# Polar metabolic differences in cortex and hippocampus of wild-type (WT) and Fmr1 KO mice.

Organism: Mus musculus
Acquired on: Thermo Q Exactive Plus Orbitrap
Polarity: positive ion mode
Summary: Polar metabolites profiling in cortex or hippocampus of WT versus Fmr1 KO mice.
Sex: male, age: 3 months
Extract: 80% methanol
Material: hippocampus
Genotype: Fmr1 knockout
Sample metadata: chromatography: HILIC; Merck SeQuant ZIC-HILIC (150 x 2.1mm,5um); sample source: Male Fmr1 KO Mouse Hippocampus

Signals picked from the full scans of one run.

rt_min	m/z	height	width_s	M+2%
10.12	84.045	4.2e6	6	-
10.12	114.066	2.4e6	6	-
10.12	348.070	2.0e6	6	-
10.12	709.791	1.3e6	32	-
10.12	116.071	1.1e6	6	-
10.14	710.364	7.8e5	49	-
10.24	152.057	2.0e6	22	-
10.29	132.077	2.2e7	6	-
10.29	258.110	6.1e5	6	-
10.31	364.065	7.3e6	20	2
10.33	350.155	7.6e6	22	2
10.33	327.080	3.5e6	27	-
10.33	287.087	7.2e5	23	-
10.36	305.098	1.7e7	22	2
10.36	148.060	1.0e7	17	1
10.36	631.170	1.4e6	20	-
10.36	175.144	1.1e6	19	-
10.38	343.053	1.5e6	27	-
10.43	366.150	1.5e6	17	-
10.43	242.642	7.1e5	22	-
10.45	277.103	1.7e6	22	-
10.60	203.150	1.6e6	20	-
10.60	261.037	1.4e6	32	-
10.65	355.019	8.8e5	19	-
10.77	307.083	2.0e6	19	-
10.79	613.159	4.5e6	19	10
10.84	157.079	2.6e6	6	-
10.84	155.154	1.7e6	6	-
10.84	215.154	1.5e6	6	-
10.84	185.111	1.2e6	6	-
10.84	111.092	1.1e6	129	-
11.04	444.031	2.5e6	22	3
11.14	933.498	6.2e5	28	-
11.18	933.776	1.9e6	29	-
11.18	933.609	1.3e6	29	-
11.18	933.998	1.2e6	20	-
11.18	215.016	6.6e5	19	-
11.21	884.789	8.4e5	28	17
11.21	988.349	7.2e5	26	-
11.23	988.703	2.4e6	23	-
